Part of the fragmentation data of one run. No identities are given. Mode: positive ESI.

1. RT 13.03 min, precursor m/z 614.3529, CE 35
(364.822 19%), (372.686 11%), (553.207 69%), (565.466 85%), (568.269 23%), (570.018 11%), (572.930 32%), (577.993 21%), (590.141 32%), (594.354 57%), (595.955 100%), (597.181 63%), (598.730 38%), (604.666 12%)

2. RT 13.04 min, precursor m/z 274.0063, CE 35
(143.057 9%), (148.968 11%), (173.120 9%), (191.149 12%), (200.809 9%), (203.229 9%), (232.060 12%), (232.965 56%), (245.047 15%), (246.124 21%), (252.915 11%), (255.037 36%), (256.012 100%), (259.324 10%)

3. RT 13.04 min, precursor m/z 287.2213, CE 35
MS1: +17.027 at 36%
(122.991 5%), (124.946 15%), (134.144 5%), (149.035 5%), (162.975 9%), (187.048 6%), (188.004 5%), (223.032 11%), (224.986 21%), (244.896 17%), (246.029 25%), (268.863 100%), (270.020 19%), (271.117 32%)

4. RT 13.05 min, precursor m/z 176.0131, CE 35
(99.987 3%), (118.870 3%), (119.950 3%), (129.991 14%), (132.001 4%), (134.927 82%), (137.029 3%), (148.040 8%), (153.042 14%), (154.967 2%), (157.936 100%), (161.047 4%)

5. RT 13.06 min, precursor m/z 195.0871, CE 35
(89.010 11%), (109.999 4%), (133.032 12%), (138.045 100%), (151.033 6%), (153.974 2%), (163.140 4%), (176.914 32%)

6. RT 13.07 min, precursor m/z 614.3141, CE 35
(481.571 33%), (534.847 47%), (567.937 93%), (572.747 47%), (578.273 82%), (587.229 28%), (591.532 100%), (596.772 62%)

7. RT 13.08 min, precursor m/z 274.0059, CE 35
(80.898 10%), (159.091 16%), (171.152 10%), (175.050 12%), (189.173 13%), (203.024 10%), (217.062 18%), (226.011 8%), (232.884 100%), (245.286 13%), (250.936 12%), (255.288 37%), (256.173 73%), (258.121 9%)

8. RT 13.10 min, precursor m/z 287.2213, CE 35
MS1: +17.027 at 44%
(148.949 9%), (177.000 7%), (199.082 14%), (214.034 8%), (223.009 22%), (225.022 23%), (227.194 23%), (230.966 11%), (245.810 36%), (246.965 7%), (259.224 17%), (268.936 100%), (270.010 21%), (270.975 9%)

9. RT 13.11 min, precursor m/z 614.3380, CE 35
(233.109 19%), (247.084 42%), (305.303 34%), (548.509 42%), (552.810 52%), (567.963 100%), (570.544 43%), (577.734 27%), (587.064 19%), (590.401 80%), (593.869 78%), (595.590 53%), (604.784 95%)

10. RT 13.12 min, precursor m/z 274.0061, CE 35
(172.063 12%), (175.003 15%), (185.143 11%), (204.191 11%), (217.116 13%), (230.220 44%), (231.240 11%), (232.953 100%), (245.888 25%), (251.013 15%), (255.180 61%), (256.018 82%), (257.101 18%), (262.184 12%)

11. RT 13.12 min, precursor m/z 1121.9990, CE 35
(666.001 4%), (678.127 4%), (778.241 12%), (778.968 3%), (790.346 9%), (877.813 5%), (878.417 8%), (879.113 3%), (890.046 45%), (891.061 4%), (970.277 3%), (971.084 4%), (990.155 100%), (991.162 17%)

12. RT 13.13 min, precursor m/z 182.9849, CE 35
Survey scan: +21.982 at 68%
(141.830 100%), (164.996 4%)

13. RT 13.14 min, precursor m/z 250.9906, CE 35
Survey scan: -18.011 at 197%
(99.045 7%), (117.108 17%), (135.960 8%), (173.920 16%), (174.965 29%), (209.052 27%), (210.162 32%), (215.140 15%), (221.200 6%), (223.014 8%), (226.981 7%), (227.894 12%), (233.020 100%), (234.945 12%)

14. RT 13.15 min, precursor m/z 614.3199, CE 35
(353.232 21%), (470.044 27%), (541.603 24%), (548.979 20%), (552.736 14%), (559.007 20%), (568.030 38%), (568.691 31%), (570.832 29%), (572.846 100%), (577.845 44%), (595.855 82%), (599.337 22%)

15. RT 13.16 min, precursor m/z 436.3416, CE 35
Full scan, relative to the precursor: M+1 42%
(149.138 3%), (331.956 2%), (390.991 100%), (394.832 4%), (417.848 12%), (418.802 2%)

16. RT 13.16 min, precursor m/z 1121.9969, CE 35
(666.110 9%), (723.887 4%), (766.111 10%), (778.162 24%), (779.427 4%), (878.103 24%), (879.155 4%), (890.199 42%), (891.138 12%), (970.129 5%), (990.127 100%), (990.923 9%), (1086.421 4%), (1112.533 3%)

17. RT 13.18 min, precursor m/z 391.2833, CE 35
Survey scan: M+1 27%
(149.057 100%), (150.074 35%), (166.871 14%), (279.169 34%), (280.198 20%), (288.334 9%), (302.809 6%), (310.927 6%), (334.173 8%), (347.304 8%), (350.918 43%), (373.869 31%), (374.659 34%), (377.705 14%)

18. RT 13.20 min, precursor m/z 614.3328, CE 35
(260.270 64%), (345.906 29%), (356.094 29%), (357.062 19%), (508.501 67%), (525.210 43%), (534.821 100%), (568.713 24%), (569.980 55%), (570.882 78%), (588.973 16%), (590.818 86%), (596.731 62%), (600.362 76%)

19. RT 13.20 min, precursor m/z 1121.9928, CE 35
(534.279 7%), (666.249 3%), (678.092 3%), (766.222 4%), (778.153 6%), (779.056 4%), (790.063 16%), (878.073 29%), (890.133 48%), (891.089 16%), (970.157 7%), (990.056 100%), (991.190 13%), (1112.819 5%)

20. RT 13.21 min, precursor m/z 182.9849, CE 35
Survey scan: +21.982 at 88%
(141.894 100%), (165.047 3%)

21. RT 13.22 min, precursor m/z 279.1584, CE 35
(148.995 43%), (166.957 42%), (193.173 5%), (201.118 7%), (204.796 100%), (209.162 5%), (217.151 5%), (233.062 10%), (236.044 6%), (243.191 9%), (251.165 8%), (255.879 8%), (261.211 19%), (262.240 5%)

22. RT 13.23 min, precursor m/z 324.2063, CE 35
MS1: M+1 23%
(212.138 3%), (268.136 100%)

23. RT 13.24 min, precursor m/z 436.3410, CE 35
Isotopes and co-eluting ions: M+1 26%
(149.078 3%), (260.767 4%), (332.049 3%), (390.421 8%), (391.161 100%), (395.017 5%), (418.100 8%), (419.763 3%), (420.887 2%)

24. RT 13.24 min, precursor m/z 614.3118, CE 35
(342.089 20%), (356.978 9%), (530.461 9%), (532.132 22%), (552.169 19%), (552.815 7%), (560.854 18%), (567.793 10%), (570.788 15%), (572.924 58%), (578.844 23%), (589.089 18%), (595.420 56%), (596.350 100%)

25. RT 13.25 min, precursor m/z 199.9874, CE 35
(111.084 2%), (158.878 100%), (182.071 6%)

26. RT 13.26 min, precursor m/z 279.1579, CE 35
(113.068 5%), (148.950 48%), (166.989 67%), (201.064 9%), (205.012 100%), (206.875 5%), (231.040 4%), (237.204 16%), (237.984 56%), (243.271 11%), (251.249 6%), (252.154 3%), (261.009 51%), (262.810 5%)

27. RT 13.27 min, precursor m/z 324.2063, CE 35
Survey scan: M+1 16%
(212.165 4%), (268.133 100%)

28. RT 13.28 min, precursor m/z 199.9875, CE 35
(158.879 100%), (182.048 8%)

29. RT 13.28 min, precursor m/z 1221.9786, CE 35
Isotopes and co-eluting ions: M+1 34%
(546.183 4%), (758.296 3%), (856.030 4%), (858.239 5%), (878.162 22%), (878.987 5%), (890.031 8%), (977.907 28%), (978.907 5%), (990.199 49%), (991.293 5%), (1090.089 100%), (1090.694 4%), (1091.323 8%)

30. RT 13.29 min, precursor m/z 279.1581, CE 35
(148.996 47%), (167.007 49%), (204.150 12%), (205.002 100%), (216.963 4%), (222.862 4%), (225.232 2%), (233.173 2%), (235.089 10%), (237.992 27%), (251.276 5%), (255.719 4%), (260.988 56%), (263.313 4%)

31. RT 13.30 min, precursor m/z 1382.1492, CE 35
(1257.684 100%)

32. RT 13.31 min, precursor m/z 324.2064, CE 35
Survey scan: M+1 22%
(212.170 3%), (268.171 100%)

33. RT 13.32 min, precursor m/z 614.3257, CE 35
(280.303 32%), (437.667 36%), (551.803 25%), (566.408 23%), (567.656 95%), (569.666 24%), (572.150 40%), (573.285 86%), (578.143 47%), (586.913 19%), (587.785 23%), (592.465 100%), (595.848 57%), (596.529 43%)

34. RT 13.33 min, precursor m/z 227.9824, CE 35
(186.931 100%), (200.020 2%), (210.062 8%)

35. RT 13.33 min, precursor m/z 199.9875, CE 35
(112.060 3%), (158.930 100%), (182.006 7%)

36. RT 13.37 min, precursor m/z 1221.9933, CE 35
(666.156 6%), (766.079 7%), (778.319 6%), (779.018 8%), (780.133 4%), (858.337 5%), (866.064 8%), (878.207 33%), (890.214 20%), (978.125 31%), (979.300 10%), (990.192 49%), (1090.154 100%), (1091.172 22%)

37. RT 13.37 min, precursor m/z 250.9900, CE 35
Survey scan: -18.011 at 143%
(98.856 6%), (116.930 17%), (136.048 13%), (136.943 12%), (174.189 10%), (175.059 52%), (180.070 5%), (205.226 7%), (208.894 28%), (210.022 35%), (223.159 5%), (232.927 100%), (234.036 7%), (235.973 7%)

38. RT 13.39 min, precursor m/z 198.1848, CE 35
(69.028 40%), (79.034 24%), (81.035 46%), (83.033 71%), (93.073 46%), (94.961 55%), (96.963 100%), (100.049 20%), (106.976 61%), (111.038 32%), (121.029 43%), (125.077 24%), (156.935 24%), (180.142 41%)

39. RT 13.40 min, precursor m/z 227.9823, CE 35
(186.873 100%), (192.165 2%)

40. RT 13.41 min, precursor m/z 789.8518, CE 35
(675.668 15%), (716.688 21%), (721.250 29%), (750.998 31%), (771.305 69%), (772.062 100%)

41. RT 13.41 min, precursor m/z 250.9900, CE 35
(116.990 13%), (135.989 9%), (137.040 9%), (174.198 16%), (175.041 23%), (180.115 15%), (195.000 13%), (207.158 9%), (209.096 27%), (210.035 30%), (223.089 22%), (227.930 15%), (233.118 100%), (234.939 20%)

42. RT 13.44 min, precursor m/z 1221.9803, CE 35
(635.068 4%), (757.942 4%), (765.970 4%), (767.138 4%), (778.326 17%), (858.127 7%), (878.153 19%), (890.181 21%), (978.217 14%), (979.393 5%), (990.140 48%), (991.260 7%), (1090.172 100%), (1091.157 6%)

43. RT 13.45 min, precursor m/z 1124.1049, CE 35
(686.093 17%), (779.261 38%), (878.233 7%), (879.177 100%), (990.042 46%), (991.222 37%), (992.208 66%), (1106.502 43%)

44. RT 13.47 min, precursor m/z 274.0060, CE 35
(175.029 8%), (177.969 8%), (191.094 9%), (200.084 10%), (230.082 14%), (230.994 11%), (231.832 20%), (232.939 100%), (238.824 13%), (246.165 14%), (250.857 9%), (255.187 50%), (255.953 62%), (257.920 10%)

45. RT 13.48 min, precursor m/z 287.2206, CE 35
(125.014 9%), (195.224 17%), (203.051 10%), (222.995 27%), (225.050 51%), (228.911 10%), (241.130 14%), (245.043 10%), (246.126 28%), (251.193 11%), (259.131 13%), (269.210 100%), (271.089 13%), (272.194 13%)

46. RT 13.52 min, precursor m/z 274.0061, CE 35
(109.116 9%), (147.065 10%), (147.900 23%), (149.102 10%), (161.087 25%), (199.181 8%), (217.115 11%), (218.180 32%), (229.029 8%), (230.187 22%), (232.942 78%), (242.079 22%), (251.137 27%), (256.258 100%)

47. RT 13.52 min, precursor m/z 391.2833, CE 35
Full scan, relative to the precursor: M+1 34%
(148.953 100%), (149.946 61%), (166.886 33%), (167.967 8%), (260.719 17%), (280.039 37%), (312.883 12%), (333.123 8%), (346.293 10%), (350.911 30%), (364.148 9%), (371.447 9%), (374.001 58%), (375.029 13%)

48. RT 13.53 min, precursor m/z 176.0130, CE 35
(129.888 9%), (132.970 6%), (133.824 2%), (134.902 86%), (136.992 3%), (148.051 11%), (153.021 11%), (158.013 100%)

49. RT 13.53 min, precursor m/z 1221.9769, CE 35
(757.930 5%), (766.180 11%), (778.182 16%), (866.133 4%), (878.195 15%), (879.058 4%), (890.190 16%), (970.166 4%), (978.183 32%), (978.932 5%), (990.164 63%), (991.249 3%), (1090.213 100%), (1212.706 5%)

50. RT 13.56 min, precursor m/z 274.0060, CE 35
(116.916 8%), (175.066 10%), (193.082 6%), (202.069 8%), (204.145 7%), (212.231 11%), (217.273 6%), (229.070 7%), (230.012 12%), (232.813 100%), (246.211 10%), (251.018 23%), (255.227 75%), (256.091 98%)

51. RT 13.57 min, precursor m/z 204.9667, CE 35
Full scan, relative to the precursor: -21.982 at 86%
(86.866 4%), (121.095 10%), (133.028 20%), (145.018 19%), (149.038 17%), (158.983 68%), (161.025 16%), (163.126 46%), (163.957 100%), (177.113 38%), (181.008 11%), (181.981 32%), (187.073 69%), (189.934 31%)

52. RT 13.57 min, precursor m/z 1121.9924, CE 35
(351.025 3%), (462.991 3%), (677.985 4%), (697.835 5%), (758.129 3%), (766.078 4%), (778.175 7%), (878.181 25%), (879.000 5%), (890.208 21%), (990.101 100%), (991.140 12%), (1050.462 2%), (1065.563 4%)

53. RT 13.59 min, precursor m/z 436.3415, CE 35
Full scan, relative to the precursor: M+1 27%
(148.970 2%), (390.989 100%), (408.174 3%), (417.940 5%)

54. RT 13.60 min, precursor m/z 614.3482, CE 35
(243.200 11%), (321.292 41%), (465.037 25%), (526.713 22%), (550.767 20%), (551.898 41%), (568.282 100%), (573.006 27%), (573.833 10%), (594.984 11%), (595.824 74%), (596.836 47%), (604.680 75%)

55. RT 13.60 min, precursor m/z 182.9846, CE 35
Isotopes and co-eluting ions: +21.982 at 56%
(141.849 100%), (165.095 3%)

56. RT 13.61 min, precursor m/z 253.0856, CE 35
(147.023 8%), (150.996 65%), (175.003 10%), (177.061 9%), (195.085 13%), (197.176 24%), (209.110 12%), (211.205 13%), (212.119 13%), (225.108 32%), (229.974 7%), (233.955 8%), (235.074 100%), (238.187 8%)

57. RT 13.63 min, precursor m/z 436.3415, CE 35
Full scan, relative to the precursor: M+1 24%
(148.990 3%), (257.303 3%), (278.966 6%), (315.156 2%), (391.171 100%), (394.992 5%), (415.808 3%), (418.101 3%), (418.962 3%)

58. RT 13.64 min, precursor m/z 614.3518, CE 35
(275.994 22%), (281.257 65%), (425.478 36%), (534.089 50%), (534.910 100%), (554.843 39%), (568.027 24%), (568.994 87%), (571.008 35%), (572.234 48%), (573.906 91%), (595.709 91%), (596.746 61%), (597.501 88%)

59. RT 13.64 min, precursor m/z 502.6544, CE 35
(356.359 41%), (386.192 12%), (407.829 63%), (418.778 40%), (430.227 17%), (436.490 20%), (440.937 31%), (443.952 37%), (455.713 22%), (457.303 63%), (457.929 12%), (474.955 68%), (484.495 100%), (485.340 28%)

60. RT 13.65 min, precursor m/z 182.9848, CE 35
(141.863 100%), (164.964 4%)

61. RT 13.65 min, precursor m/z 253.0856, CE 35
(95.105 5%), (151.098 26%), (167.125 7%), (175.002 8%), (176.991 12%), (195.021 7%), (197.171 26%), (207.049 14%), (210.990 6%), (212.011 32%), (225.121 14%), (225.966 5%), (234.983 100%), (238.101 18%)

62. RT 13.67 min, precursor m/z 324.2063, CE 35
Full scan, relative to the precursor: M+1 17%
(212.120 4%), (268.174 100%)

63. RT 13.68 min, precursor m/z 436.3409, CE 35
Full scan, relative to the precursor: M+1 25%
(148.888 4%), (278.965 2%), (332.381 3%), (390.416 21%), (391.110 100%), (394.900 6%), (412.824 3%), (416.997 3%), (417.944 4%), (418.938 4%)

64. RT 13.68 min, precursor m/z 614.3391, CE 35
(285.062 39%), (360.879 8%), (467.946 33%), (469.871 30%), (527.830 18%), (534.868 10%), (567.608 6%), (572.845 82%), (577.832 15%), (578.893 35%), (585.157 36%), (595.794 100%), (598.479 20%), (604.521 35%)

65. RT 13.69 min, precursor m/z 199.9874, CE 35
(111.135 3%), (158.949 100%), (181.969 5%)

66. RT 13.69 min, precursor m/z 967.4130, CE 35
(882.888 20%), (892.304 29%), (893.608 15%), (905.247 37%), (920.093 71%), (925.941 79%), (939.302 31%), (944.169 37%), (948.423 100%), (949.484 74%), (950.795 20%), (965.163 29%)

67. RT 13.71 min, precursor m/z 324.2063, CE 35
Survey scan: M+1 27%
(212.122 3%), (268.152 100%)

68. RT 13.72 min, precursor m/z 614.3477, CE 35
(438.953 68%), (496.134 87%), (525.059 53%), (529.863 78%), (535.903 74%), (560.114 28%), (568.265 85%), (572.701 22%), (574.123 100%), (575.760 57%), (595.458 94%), (596.779 21%), (598.739 24%), (602.665 27%)

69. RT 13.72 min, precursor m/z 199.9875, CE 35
(111.064 2%), (158.887 100%), (182.040 4%)

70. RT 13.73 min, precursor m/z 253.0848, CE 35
(102.978 6%), (151.035 41%), (175.047 11%), (176.967 8%), (196.143 5%), (197.084 24%), (207.253 8%), (211.252 8%), (212.007 13%), (217.237 6%), (225.174 37%), (234.988 100%), (236.959 6%), (237.842 9%)

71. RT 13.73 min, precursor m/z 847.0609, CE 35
(281.155 11%), (770.366 100%), (801.673 52%), (809.045 20%), (811.785 26%), (828.797 71%), (829.745 12%), (832.490 25%), (841.915 21%)

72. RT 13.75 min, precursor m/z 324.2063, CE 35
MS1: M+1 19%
(212.113 3%), (268.165 100%)

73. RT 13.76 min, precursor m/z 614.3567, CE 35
(415.305 28%), (429.215 33%), (529.871 28%), (540.786 69%), (568.057 53%), (585.778 21%), (588.605 39%), (593.356 86%), (595.644 45%), (596.469 52%), (599.032 23%), (600.972 50%), (610.084 100%), (611.126 28%)

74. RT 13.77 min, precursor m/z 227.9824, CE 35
(186.937 100%), (210.059 10%)

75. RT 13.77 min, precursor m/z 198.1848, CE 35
(68.972 44%), (78.957 24%), (81.068 37%), (83.060 91%), (93.024 38%), (95.066 51%), (97.043 100%), (100.059 30%), (107.017 57%), (111.027 35%), (114.081 24%), (121.023 62%), (128.075 28%), (180.069 45%)

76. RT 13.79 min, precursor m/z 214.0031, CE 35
(172.876 100%), (195.808 3%)

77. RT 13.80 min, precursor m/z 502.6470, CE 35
(221.202 16%), (410.003 21%), (438.231 16%), (441.947 19%), (456.089 26%), (456.973 56%), (460.061 25%), (461.987 30%), (464.355 19%), (466.912 55%), (484.035 28%), (485.186 64%), (489.786 16%), (494.294 100%)

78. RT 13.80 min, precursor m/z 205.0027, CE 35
(115.010 4%), (120.991 4%), (132.868 18%), (135.017 3%), (149.095 14%), (158.878 78%), (160.979 17%), (162.892 12%), (164.035 18%), (172.844 100%), (176.882 35%), (182.066 5%), (186.992 26%), (189.973 3%)

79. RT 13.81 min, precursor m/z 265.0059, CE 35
(183.099 13%), (191.243 12%), (202.787 7%), (209.165 10%), (219.177 18%), (220.979 25%), (223.284 14%), (224.065 47%), (229.273 13%), (233.069 34%), (237.086 17%), (247.063 100%), (249.045 17%), (250.996 7%)

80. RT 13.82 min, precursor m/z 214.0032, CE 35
(172.888 100%), (196.005 3%)

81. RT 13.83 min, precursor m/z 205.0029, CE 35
(114.879 2%), (132.949 11%), (135.074 6%), (148.930 6%), (158.908 45%), (160.913 7%), (162.014 2%), (164.003 14%), (172.966 100%), (174.941 2%), (176.924 17%), (182.062 4%), (187.089 28%), (190.236 3%)

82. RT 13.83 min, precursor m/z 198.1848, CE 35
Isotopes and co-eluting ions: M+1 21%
(69.020 51%), (79.016 31%), (80.999 57%), (83.054 100%), (86.055 29%), (93.033 56%), (95.074 36%), (97.103 72%), (107.026 70%), (110.890 48%), (114.081 41%), (121.030 61%), (128.083 33%), (180.105 32%)

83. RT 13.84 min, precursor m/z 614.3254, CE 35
(455.434 36%), (499.896 38%), (508.459 44%), (520.965 68%), (537.627 32%), (543.181 36%), (553.841 100%), (557.893 32%), (583.855 99%), (585.768 57%), (586.733 39%), (590.273 29%), (596.573 96%), (598.550 40%)

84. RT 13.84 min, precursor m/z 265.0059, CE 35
(84.955 5%), (111.049 6%), (166.896 5%), (181.073 5%), (190.972 33%), (220.176 7%), (221.112 14%), (222.221 6%), (223.874 29%), (233.058 35%), (237.251 8%), (241.911 6%), (246.957 100%), (250.826 15%)

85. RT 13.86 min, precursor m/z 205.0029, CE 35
(114.896 3%), (132.915 8%), (147.006 4%), (149.118 15%), (158.972 48%), (161.106 13%), (162.963 19%), (164.003 40%), (172.868 100%), (176.108 3%), (177.039 19%), (182.018 6%), (186.984 21%)

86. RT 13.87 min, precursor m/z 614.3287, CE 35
(272.129 38%), (373.698 14%), (511.831 20%), (527.844 23%), (528.544 67%), (540.889 82%), (553.105 45%), (570.631 82%), (581.707 38%), (589.940 32%), (591.559 63%), (595.220 30%), (596.237 100%), (604.537 17%)

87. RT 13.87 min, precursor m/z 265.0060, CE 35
(149.138 17%), (167.214 13%), (191.173 85%), (205.127 14%), (207.049 10%), (208.999 50%), (221.086 43%), (223.268 12%), (223.965 98%), (232.964 21%), (237.077 21%), (241.918 27%), (247.171 100%), (250.067 36%)

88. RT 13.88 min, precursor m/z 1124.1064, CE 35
(666.288 100%), (779.214 33%), (991.268 98%), (992.271 100%), (1051.467 43%), (1095.025 73%), (1106.538 70%)

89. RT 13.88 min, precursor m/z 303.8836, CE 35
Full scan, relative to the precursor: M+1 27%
(218.888 4%), (257.154 2%), (262.831 100%), (280.836 27%), (285.100 4%), (286.060 3%)

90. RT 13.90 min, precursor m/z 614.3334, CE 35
(349.271 55%), (378.262 42%), (529.214 37%), (566.696 38%), (567.819 100%), (572.534 93%), (573.370 32%), (577.996 79%), (581.873 44%), (584.612 100%), (585.664 83%), (591.789 77%), (596.757 78%), (599.970 64%)

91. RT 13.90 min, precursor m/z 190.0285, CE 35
(149.015 6%), (158.048 100%), (172.028 11%)

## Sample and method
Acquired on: LTQ-FT (Thermo Fisher Scientific)
Run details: blank injection
Title: LC-MS analysis of parsley
Accession: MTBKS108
